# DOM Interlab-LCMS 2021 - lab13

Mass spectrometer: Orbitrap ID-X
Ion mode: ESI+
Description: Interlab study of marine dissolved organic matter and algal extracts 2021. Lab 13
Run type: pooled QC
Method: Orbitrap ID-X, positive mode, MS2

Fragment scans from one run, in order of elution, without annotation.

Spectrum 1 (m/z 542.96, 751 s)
71.16 0.193, 85.19 0.149, 89.15 1.000, 90.15 0.055, 117.21 0.050, 133.22 0.667, 173.54 0.185, 173.55 0.053, 177.29 0.285, 221.36 0.062, 239.39 0.047, 243.47 0.133, 246.06 0.034, 287.54 0.077, 327.53 0.135, 328.53 0.055, 330.99 0.038, 371.60 0.216, 433.66 0.033, 525.92 0.472, 526.93 0.297, 542.96 0.330

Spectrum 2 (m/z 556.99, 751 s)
89.15 1.000, 90.15 0.067, 105.35 0.039, 130.21 0.087, 133.22 0.864, 134.22 0.058, 138.13 0.036, 173.54 0.367, 177.29 0.299, 192.79 0.039, 194.99 0.034, 196.36 0.043, 221.36 0.074, 239.15 0.040, 239.39 0.060, 279.37 0.212, 283.46 0.052, 327.53 0.124, 371.60 0.944, 372.60 0.231, 539.95 0.055, 556.99 0.317

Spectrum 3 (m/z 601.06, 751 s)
80.15 0.044, 81.59 0.039, 87.13 0.104, 89.15 1.000, 90.15 0.056, 133.22 0.875, 173.54 0.251, 173.55 0.054, 174.49 0.041, 177.29 0.301, 187.29 0.043, 203.30 0.040, 221.36 0.056, 266.68 0.042, 327.53 0.049, 371.60 0.082, 415.67 0.828, 416.67 0.185, 560.07 0.147, 584.02 0.058, 585.03 0.047, 601.06 0.384

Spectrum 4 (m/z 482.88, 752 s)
87.13 0.021, 89.15 0.719, 90.15 0.026, 130.21 0.032, 133.22 0.417, 134.22 0.027, 151.25 0.023, 173.54 0.047, 173.55 0.045, 177.29 0.158, 195.32 0.064, 227.43 0.629, 228.43 0.125, 239.39 0.034, 283.46 1.000, 284.46 0.127, 465.80 0.039, 465.84 0.043, 466.84 0.028, 482.88 0.065

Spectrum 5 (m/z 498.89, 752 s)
71.16 0.163, 73.14 0.079, 85.19 0.195, 89.15 1.000, 90.15 0.044, 91.07 0.022, 130.22 0.101, 133.22 0.744, 134.22 0.061, 173.55 0.160, 177.29 0.240, 221.36 0.048, 227.18 0.024, 243.47 0.092, 283.46 0.138, 287.54 0.100, 327.53 0.242, 328.53 0.053, 364.93 0.021, 481.85 0.742, 482.85 0.285, 498.89 0.202

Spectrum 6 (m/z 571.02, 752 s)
87.13 0.061, 89.15 0.916, 92.56 0.036, 107.03 0.041, 108.67 0.034, 128.24 0.031, 133.22 0.739, 143.97 0.033, 156.04 0.040, 173.53 0.038, 173.54 0.214, 173.56 0.038, 177.29 0.261, 221.36 0.059, 227.43 0.115, 283.46 0.035, 327.53 0.088, 371.60 1.000, 372.60 0.210, 441.92 0.036, 571.02 0.268

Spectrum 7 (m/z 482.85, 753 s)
89.15 0.627, 90.15 0.024, 130.22 0.025, 133.22 0.466, 134.22 0.029, 173.55 0.066, 177.29 0.144, 195.32 0.039, 227.43 0.397, 228.43 0.068, 239.39 0.041, 283.46 1.000, 284.46 0.110, 465.81 0.024, 465.84 0.076, 466.84 0.024, 482.88 0.080

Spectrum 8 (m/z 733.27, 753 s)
87.08 0.056, 87.13 0.171, 89.15 1.000, 101.98 0.051, 105.84 0.059, 130.22 0.054, 131.20 0.058, 133.22 0.805, 135.24 0.060, 173.54 0.646, 175.27 0.077, 177.29 0.246, 201.59 0.056, 209.31 0.061, 221.36 0.061, 253.46 0.066, 263.75 0.058, 465.79 0.056, 547.88 0.695, 548.88 0.097, 585.89 0.057, 733.28 0.407

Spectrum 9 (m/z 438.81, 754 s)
87.13 0.026, 89.15 0.505, 90.15 0.021, 130.22 0.052, 133.22 0.433, 134.22 0.025, 151.25 0.036, 173.54 0.115, 177.29 0.071, 183.36 0.027, 195.32 0.061, 221.30 0.040, 227.43 0.801, 228.43 0.099, 239.39 1.000, 240.39 0.100, 421.74 0.030, 421.77 0.069

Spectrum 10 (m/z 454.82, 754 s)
71.16 0.205, 80.24 0.064, 85.19 0.113, 89.15 1.000, 90.15 0.152, 133.22 0.440, 134.22 0.099, 173.54 0.183, 173.55 0.084, 177.29 0.156, 178.29 0.072, 212.27 0.052, 239.39 0.087, 243.47 0.140, 244.48 0.064, 283.46 0.127, 284.46 0.134, 315.92 0.055, 353.74 0.054, 362.11 0.053, 438.79 1.000, 439.79 0.172

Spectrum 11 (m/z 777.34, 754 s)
87.13 0.094, 89.15 0.781, 90.15 0.040, 130.22 0.081, 131.20 0.058, 133.22 1.000, 134.22 0.069, 173.55 0.135, 175.27 0.036, 177.29 0.360, 180.93 0.032, 209.53 0.034, 221.36 0.076, 250.28 0.036, 283.45 0.034, 333.08 0.034, 503.81 0.036, 547.87 0.054, 591.94 0.733, 592.95 0.282, 596.01 0.046, 777.34 0.828

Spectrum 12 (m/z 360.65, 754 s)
81.03 0.073, 100.88 0.062, 107.16 0.352, 121.84 0.059, 129.15 0.058, 133.20 0.318, 147.23 0.333, 162.01 0.060, 163.27 0.390, 173.27 0.073, 173.54 0.121, 173.55 0.139, 194.02 0.057, 210.39 0.585, 211.40 0.084, 269.46 0.092, 287.49 1.000, 288.49 0.142, 304.53 0.685, 305.53 0.152, 360.58 0.075, 360.65 0.260

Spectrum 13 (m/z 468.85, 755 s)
71.16 0.029, 89.15 0.658, 130.21 0.057, 133.22 0.448, 134.22 0.036, 173.54 0.125, 177.29 0.152, 195.32 0.045, 239.39 0.137, 283.46 1.000, 284.46 0.130, 451.81 0.080, 452.82 0.024, 468.85 0.049

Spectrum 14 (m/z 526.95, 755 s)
87.13 0.052, 89.15 0.836, 90.15 0.036, 117.67 0.026, 122.18 0.027, 130.22 0.036, 133.22 0.732, 134.22 0.046, 143.08 0.023, 169.56 0.026, 173.54 0.147, 177.29 0.187, 186.11 0.025, 213.87 0.028, 227.43 0.052, 239.39 0.057, 245.04 0.027, 283.46 0.065, 327.53 1.000, 328.53 0.181, 509.91 0.089, 526.95 0.130

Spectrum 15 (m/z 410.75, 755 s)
71.16 0.200, 73.14 0.032, 85.19 0.199, 89.15 1.000, 97.20 0.036, 117.21 0.031, 130.22 0.109, 133.22 0.597, 151.25 0.053, 173.54 0.043, 177.29 0.136, 195.32 0.067, 239.39 0.408, 240.39 0.034, 243.47 0.068, 287.54 0.043, 393.71 0.986, 394.72 0.217

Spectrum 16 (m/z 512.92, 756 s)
87.13 0.026, 89.15 0.759, 90.15 0.030, 130.21 0.054, 133.22 0.701, 134.22 0.045, 135.15 0.020, 173.54 0.077, 177.29 0.190, 221.36 0.031, 239.39 0.057, 283.46 0.080, 327.53 1.000, 328.53 0.226, 495.88 0.088, 496.88 0.026, 512.92 0.151

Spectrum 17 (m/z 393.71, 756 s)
69.18 0.038, 71.16 0.080, 81.03 0.031, 85.19 0.072, 87.13 0.039, 89.15 0.709, 99.22 0.037, 133.22 0.429, 138.90 0.032, 151.25 0.076, 173.54 0.065, 177.29 0.096, 183.36 0.043, 195.32 1.000, 205.76 0.030, 227.43 0.389, 239.39 0.058, 311.26 0.036, 322.57 0.045, 349.64 0.059, 377.70 0.045, 393.71 0.049

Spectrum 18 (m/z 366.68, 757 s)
71.16 0.218, 85.19 0.172, 89.15 1.000, 90.15 0.041, 97.20 0.032, 107.18 0.041, 130.22 0.104, 133.22 0.416, 151.25 0.067, 173.54 0.064, 177.29 0.111, 195.32 0.523, 196.32 0.048, 243.47 0.056, 349.64 0.779, 350.65 0.209, 366.77 0.020

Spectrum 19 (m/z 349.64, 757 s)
71.16 0.222, 83.17 0.029, 85.19 0.190, 89.15 1.000, 91.07 0.022, 93.78 0.023, 97.20 0.033, 107.18 0.040, 130.22 0.033, 133.22 0.366, 137.20 0.042, 151.25 0.159, 173.54 0.081, 177.29 0.070, 195.32 0.282, 227.43 0.081, 266.74 0.022, 349.64 0.075

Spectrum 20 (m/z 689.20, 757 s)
87.13 0.110, 89.15 1.000, 90.15 0.040, 130.22 0.078, 131.20 0.048, 133.22 0.959, 134.22 0.049, 173.55 0.029, 175.27 0.028, 177.29 0.290, 178.29 0.027, 221.36 0.066, 265.43 0.026, 283.46 0.043, 309.50 0.027, 327.53 0.030, 415.66 0.029, 459.74 0.039, 503.81 0.756, 504.81 0.233, 672.16 0.024, 689.20 0.460

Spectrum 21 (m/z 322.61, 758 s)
71.16 0.230, 85.19 0.201, 89.15 1.000, 107.18 0.039, 130.22 0.035, 133.22 0.290, 151.25 0.829, 152.25 0.030, 173.54 0.054, 210.39 0.070, 243.47 0.035, 305.57 0.395, 306.58 0.029

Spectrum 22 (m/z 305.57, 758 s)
71.16 0.346, 73.14 0.032, 85.19 0.268, 89.15 1.000, 99.22 0.023, 107.18 0.043, 130.22 0.130, 133.22 0.237, 137.20 0.072, 151.25 0.553, 173.54 0.076, 173.55 0.061, 264.46 0.024, 305.57 0.034

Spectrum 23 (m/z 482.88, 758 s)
89.15 0.660, 133.22 0.430, 173.54 0.028, 173.55 0.024, 177.29 0.154, 178.29 0.020, 195.32 0.047, 227.43 0.038, 239.39 0.054, 283.46 1.000, 284.46 0.166, 465.84 0.076, 482.88 0.049

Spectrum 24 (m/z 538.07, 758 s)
173.54 0.034, 281.57 0.350, 282.56 1.000, 283.56 0.218, 299.60 0.361, 300.61 0.070, 538.07 0.334

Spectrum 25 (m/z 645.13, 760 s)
87.13 0.075, 89.15 1.000, 90.15 0.034, 130.22 0.090, 131.20 0.036, 133.22 0.947, 134.22 0.051, 173.54 0.039, 175.27 0.029, 177.29 0.304, 221.36 0.054, 239.39 0.023, 265.43 0.030, 283.46 0.037, 327.53 0.024, 371.60 0.040, 415.67 0.051, 459.74 0.917, 460.74 0.191, 628.09 0.027, 645.13 0.504

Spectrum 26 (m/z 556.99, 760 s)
87.13 0.050, 89.15 1.000, 90.15 0.034, 130.22 0.034, 133.22 0.824, 134.22 0.060, 173.54 0.052, 173.55 0.036, 177.29 0.251, 221.36 0.044, 239.39 0.036, 279.37 0.054, 283.46 0.049, 327.53 0.070, 371.60 0.982, 372.60 0.244, 539.95 0.063, 540.96 0.030, 556.99 0.238

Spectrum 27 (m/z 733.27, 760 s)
87.13 0.091, 89.15 1.000, 90.15 0.088, 93.67 0.035, 103.66 0.037, 133.22 0.793, 134.22 0.160, 163.45 0.035, 171.29 0.037, 171.30 0.037, 173.54 0.241, 175.27 0.049, 177.29 0.242, 178.29 0.073, 221.36 0.036, 315.61 0.039, 386.31 0.037, 547.88 0.241, 548.88 0.624, 549.89 0.151, 559.37 0.051, 668.59 0.038

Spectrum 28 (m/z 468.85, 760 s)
71.16 0.023, 89.15 0.582, 90.15 0.024, 130.22 0.027, 133.22 0.432, 134.22 0.026, 173.54 0.064, 177.29 0.152, 195.32 0.041, 239.39 0.057, 283.46 1.000, 284.46 0.128, 451.81 0.070, 468.85 0.045

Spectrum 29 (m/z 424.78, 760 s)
85.19 0.021, 89.15 0.562, 130.22 0.020, 133.22 0.448, 134.22 0.021, 151.25 0.056, 177.29 0.093, 195.32 0.088, 239.39 1.000, 240.39 0.086, 407.74 0.090, 408.75 0.022, 424.62 0.026

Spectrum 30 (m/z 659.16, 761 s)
84.18 0.047, 87.13 0.052, 89.15 0.860, 90.15 0.051, 91.07 0.062, 98.65 0.050, 115.16 0.055, 120.83 0.045, 130.22 0.097, 131.20 0.066, 133.22 1.000, 173.54 0.378, 177.29 0.301, 254.50 0.045, 254.95 0.054, 283.46 0.066, 372.48 0.047, 459.74 0.743, 460.74 0.156, 468.62 0.055, 642.12 0.070, 659.16 0.429

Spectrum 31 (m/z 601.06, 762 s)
87.13 0.065, 89.15 1.000, 90.15 0.044, 130.22 0.091, 131.20 0.022, 133.22 0.908, 134.22 0.066, 173.54 0.050, 175.27 0.022, 177.29 0.291, 178.29 0.029, 221.36 0.061, 283.46 0.038, 309.50 0.020, 327.53 0.038, 371.60 0.059, 415.67 0.959, 416.67 0.241, 584.02 0.025, 601.06 0.372

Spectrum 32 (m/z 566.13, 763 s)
74.16 0.034, 83.35 0.030, 83.80 0.032, 83.86 0.033, 86.14 0.034, 119.08 0.031, 123.88 0.032, 173.54 0.070, 173.55 0.062, 281.57 0.279, 282.56 1.000, 283.56 0.177, 299.60 0.312, 300.61 0.085, 309.63 0.261, 310.62 0.951, 311.62 0.208, 324.34 0.031, 327.66 0.299, 328.66 0.042, 404.67 0.035, 566.13 0.633

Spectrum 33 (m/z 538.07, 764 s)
173.54 0.063, 281.57 0.327, 282.56 1.000, 283.56 0.184, 299.60 0.336, 300.61 0.073, 538.07 0.298

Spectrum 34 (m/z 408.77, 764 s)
78.95 0.042, 89.15 0.440, 107.18 0.041, 130.22 0.051, 133.22 0.321, 141.44 0.047, 146.85 0.047, 151.25 0.055, 165.75 0.042, 173.54 0.073, 177.29 0.071, 177.30 0.044, 195.32 1.000, 196.32 0.078, 197.39 0.118, 240.66 0.042, 280.72 0.039, 288.55 0.039, 294.27 0.043, 313.45 0.038, 337.14 0.040, 391.73 0.048

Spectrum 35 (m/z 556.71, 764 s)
87.13 0.024, 89.15 0.699, 130.22 0.061, 133.22 0.701, 173.54 0.021, 177.29 0.212, 221.36 0.046, 283.46 0.050, 327.53 0.057, 355.42 0.026, 371.60 1.000, 372.60 0.022, 539.95 0.039, 556.99 0.324

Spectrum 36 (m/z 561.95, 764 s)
79.69 0.044, 104.79 0.040, 112.93 0.043, 138.15 0.040, 140.07 0.038, 146.84 0.058, 146.85 0.065, 173.54 0.182, 202.28 0.038, 224.63 0.046, 271.34 0.051, 315.88 0.044, 388.88 0.043, 561.67 0.076, 561.95 1.000, 562.08 0.162

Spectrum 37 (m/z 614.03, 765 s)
87.13 0.029, 89.15 0.417, 130.22 0.051, 133.22 0.423, 173.54 0.061, 173.55 0.107, 177.29 0.145, 221.36 0.035, 241.32 0.039, 259.35 0.436, 260.36 0.079, 271.37 1.000, 272.37 0.132, 273.38 0.952, 274.39 0.159, 371.60 0.033, 415.67 0.526, 430.68 0.026, 442.70 0.183, 443.70 0.058, 598.05 0.089, 614.03 0.040

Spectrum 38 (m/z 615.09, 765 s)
87.13 0.078, 89.15 0.950, 130.22 0.078, 133.22 0.971, 134.22 0.057, 173.55 0.171, 177.29 0.363, 221.36 0.073, 259.35 0.102, 260.36 0.115, 271.36 0.193, 272.37 0.224, 273.38 0.193, 274.39 0.187, 283.46 0.075, 371.60 0.062, 415.67 1.000, 416.67 0.299, 443.70 0.059, 598.05 0.097, 615.04 0.051, 615.09 0.508

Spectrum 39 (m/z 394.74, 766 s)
71.16 0.058, 85.19 0.030, 87.13 0.038, 89.15 0.481, 90.15 0.024, 97.20 0.023, 107.18 0.057, 133.22 0.336, 151.25 0.053, 173.54 0.035, 173.55 0.042, 177.29 0.071, 195.32 1.000, 196.32 0.100, 209.31 0.044, 218.23 0.023, 227.43 0.065, 354.76 0.081, 377.70 0.078, 378.70 0.025, 383.74 0.023, 394.74 0.031

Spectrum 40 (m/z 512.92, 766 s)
89.15 0.688, 90.15 0.033, 130.22 0.058, 133.22 0.702, 134.22 0.041, 177.29 0.180, 221.36 0.034, 239.39 0.042, 283.46 0.053, 327.53 1.000, 328.53 0.190, 495.88 0.042, 512.92 0.146

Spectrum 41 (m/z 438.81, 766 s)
71.16 0.042, 87.13 0.033, 89.15 0.530, 103.14 0.026, 133.22 0.460, 151.25 0.039, 173.54 0.057, 173.55 0.022, 177.29 0.067, 195.32 0.061, 239.39 1.000, 240.39 0.092, 253.38 0.043, 421.77 0.102, 422.77 0.021

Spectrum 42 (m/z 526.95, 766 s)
87.13 0.036, 89.15 0.773, 90.15 0.032, 130.21 0.023, 133.22 0.732, 134.22 0.083, 146.85 0.025, 173.54 0.023, 177.29 0.219, 178.29 0.023, 221.36 0.046, 239.39 0.064, 283.46 0.047, 327.53 1.000, 327.55 0.031, 328.53 0.213, 509.91 0.088, 510.91 0.042, 526.95 0.205

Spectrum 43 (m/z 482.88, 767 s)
71.16 0.027, 87.13 0.031, 89.15 0.613, 103.14 0.026, 130.22 0.053, 133.22 0.456, 134.22 0.031, 173.55 0.025, 177.29 0.168, 195.32 0.049, 239.39 0.050, 283.46 1.000, 284.46 0.135, 297.45 0.026, 465.84 0.106, 466.84 0.042, 482.88 0.096

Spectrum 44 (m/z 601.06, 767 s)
89.15 1.000, 90.15 0.206, 91.15 0.078, 121.05 0.071, 133.22 0.919, 134.22 0.259, 135.03 0.074, 135.22 0.173, 146.85 0.096, 173.54 0.140, 177.29 0.251, 177.79 0.069, 178.29 0.099, 179.29 0.085, 185.89 0.071, 277.16 0.085, 301.94 0.075, 415.66 0.084, 416.67 0.433, 417.67 0.571, 418.68 0.124, 543.23 0.072

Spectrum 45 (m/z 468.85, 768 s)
89.15 0.620, 90.15 0.020, 130.22 0.056, 133.22 0.468, 134.22 0.029, 173.54 0.023, 177.29 0.146, 195.32 0.044, 239.39 0.040, 283.46 1.000, 284.46 0.123, 451.81 0.040, 468.85 0.050

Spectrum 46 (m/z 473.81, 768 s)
71.58 0.014, 75.18 0.016, 89.21 0.014, 95.87 0.014, 104.30 0.014, 107.03 0.017, 107.87 0.014, 114.09 0.014, 126.31 0.015, 134.15 0.014, 150.65 0.017, 173.54 0.150, 218.77 0.014, 250.22 0.018, 357.60 0.014, 392.06 0.019, 467.56 0.017, 473.75 0.030, 473.81 1.000

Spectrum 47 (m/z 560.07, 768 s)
78.32 0.018, 89.15 0.105, 90.15 0.030, 91.15 0.025, 105.77 0.020, 133.22 0.067, 134.22 0.023, 139.73 0.020, 173.54 0.155, 179.81 0.021, 181.97 0.020, 185.79 0.026, 201.25 0.023, 226.90 0.021, 238.96 0.022, 353.16 0.021, 373.60 0.046, 374.61 0.070, 375.14 0.020, 560.00 0.041, 560.01 0.039, 560.07 1.000

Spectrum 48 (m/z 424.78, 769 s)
89.15 0.494, 130.22 0.041, 133.22 0.407, 151.25 0.041, 177.29 0.066, 195.32 0.043, 239.39 1.000, 240.39 0.078, 327.40 0.023, 407.74 0.028

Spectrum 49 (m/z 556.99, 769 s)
89.15 1.000, 90.15 0.171, 91.15 0.056, 133.22 0.644, 134.22 0.251, 135.22 0.060, 146.85 0.056, 173.54 0.180, 177.29 0.155, 178.29 0.097, 179.29 0.057, 210.09 0.042, 259.99 0.044, 305.87 0.043, 327.52 0.065, 329.53 0.057, 371.60 0.177, 372.60 0.479, 373.60 0.604, 374.61 0.145, 389.65 0.042, 541.96 0.047

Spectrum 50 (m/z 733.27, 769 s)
85.19 0.099, 87.13 0.103, 89.15 1.000, 117.21 0.133, 130.22 0.077, 131.20 0.086, 133.22 0.812, 143.60 0.039, 173.54 0.062, 173.55 0.196, 177.29 0.294, 221.36 0.093, 257.50 0.094, 283.46 0.058, 301.57 0.042, 369.11 0.040, 403.12 0.049, 547.88 0.302, 548.88 0.071, 716.23 0.197, 717.24 0.106, 733.28 0.713

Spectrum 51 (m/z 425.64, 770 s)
89.15 0.763, 90.15 0.175, 130.22 0.023, 133.22 0.560, 134.22 0.203, 151.25 0.046, 152.25 0.023, 173.54 0.021, 177.29 0.078, 178.29 0.041, 195.32 0.064, 196.32 0.030, 239.39 1.000, 240.39 0.817, 328.41 0.025, 384.52 0.022, 408.75 0.057, 425.64 0.089

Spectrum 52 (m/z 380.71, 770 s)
89.15 0.515, 107.18 0.044, 130.22 0.042, 133.22 0.303, 151.25 0.055, 177.29 0.051, 195.32 1.000, 196.32 0.078

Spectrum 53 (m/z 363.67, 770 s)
71.16 0.042, 89.15 0.972, 90.15 0.047, 107.18 0.066, 130.22 0.113, 133.22 0.467, 134.22 0.029, 151.25 0.201, 173.54 0.023, 173.55 0.130, 177.29 0.081, 195.32 1.000, 196.32 0.067, 308.60 0.021, 309.60 0.027, 363.61 0.121

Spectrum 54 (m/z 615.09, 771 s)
85.19 0.036, 87.13 0.105, 89.15 1.000, 90.15 0.041, 130.21 0.034, 133.22 0.922, 134.22 0.078, 173.54 0.182, 175.27 0.040, 177.29 0.280, 221.36 0.051, 272.37 0.032, 273.38 0.045, 274.39 0.093, 327.53 0.035, 371.60 0.068, 415.67 0.834, 416.67 0.161, 598.05 0.087, 599.06 0.031, 615.04 0.034, 615.09 0.433

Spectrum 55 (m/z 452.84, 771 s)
71.16 0.035, 81.03 0.023, 89.15 0.599, 107.18 0.032, 133.22 0.420, 145.27 0.030, 146.86 0.026, 151.25 0.042, 155.22 0.042, 163.29 0.051, 173.54 0.041, 177.29 0.075, 195.32 0.033, 203.87 0.023, 217.32 0.032, 225.82 0.024, 239.39 1.000, 240.39 0.059, 283.46 0.031, 317.51 0.037, 435.80 0.039, 452.84 0.061

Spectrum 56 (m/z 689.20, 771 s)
85.19 0.105, 87.13 0.078, 89.15 1.000, 90.15 0.041, 117.21 0.083, 130.21 0.077, 131.20 0.059, 133.22 0.836, 134.22 0.045, 173.54 0.035, 173.55 0.030, 177.29 0.288, 221.36 0.079, 239.39 0.031, 257.50 0.092, 301.57 0.038, 459.74 0.022, 503.81 0.324, 504.81 0.097, 672.16 0.269, 673.17 0.167, 689.20 0.570

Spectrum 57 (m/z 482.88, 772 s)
71.16 0.039, 85.19 0.022, 87.13 0.026, 89.15 0.706, 90.15 0.035, 130.21 0.049, 133.22 0.549, 134.22 0.037, 173.54 0.033, 177.29 0.191, 195.32 0.047, 239.39 0.052, 283.46 1.000, 284.46 0.174, 465.84 0.134, 466.84 0.035, 482.88 0.106

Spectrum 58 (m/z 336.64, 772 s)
71.16 0.034, 73.10 0.029, 85.19 0.025, 89.15 0.633, 90.15 0.023, 107.18 0.039, 130.22 0.024, 133.22 0.103, 151.25 1.000, 152.25 0.051, 173.54 0.051, 173.55 0.027, 319.60 0.021

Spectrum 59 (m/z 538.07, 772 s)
281.57 0.322, 282.56 1.000, 283.56 0.222, 299.60 0.315, 300.61 0.074, 538.07 0.296

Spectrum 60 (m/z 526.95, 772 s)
85.19 0.076, 87.13 0.087, 89.15 1.000, 90.15 0.123, 120.88 0.051, 130.22 0.092, 133.22 0.940, 134.22 0.188, 135.22 0.066, 173.54 0.183, 173.55 0.095, 177.29 0.291, 178.29 0.081, 214.75 0.048, 283.46 0.076, 327.53 0.666, 328.53 0.802, 329.53 0.131, 478.15 0.052, 482.30 0.101, 510.91 0.115, 511.89 0.134

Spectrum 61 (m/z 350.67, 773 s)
71.16 0.307, 78.16 0.037, 85.19 0.147, 89.15 0.654, 99.21 0.036, 101.16 0.048, 107.18 0.043, 123.61 0.034, 133.22 0.143, 146.84 0.040, 146.85 0.039, 146.85 0.053, 149.62 0.034, 150.15 0.030, 151.25 1.000, 152.25 0.050, 169.69 0.034, 173.54 0.061, 245.18 0.034, 333.63 0.183, 334.63 0.049

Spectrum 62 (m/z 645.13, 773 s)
85.19 0.110, 87.13 0.062, 89.15 1.000, 97.20 0.026, 111.23 0.027, 117.21 0.058, 130.22 0.094, 133.22 0.810, 134.22 0.053, 173.55 0.044, 177.29 0.287, 221.36 0.045, 239.39 0.031, 257.50 0.081, 283.46 0.041, 301.57 0.062, 415.67 0.029, 459.74 0.381, 460.74 0.074, 628.09 0.312, 629.10 0.141, 645.13 0.623

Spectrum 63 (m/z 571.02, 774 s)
85.19 0.048, 87.13 0.086, 89.15 1.000, 90.15 0.039, 103.14 0.053, 130.22 0.047, 131.20 0.033, 133.22 0.816, 134.22 0.069, 173.54 0.088, 177.29 0.294, 221.36 0.067, 239.39 0.026, 283.46 0.066, 327.53 0.046, 371.60 0.965, 372.60 0.199, 553.94 0.020, 553.98 0.127, 554.98 0.065, 571.02 0.278
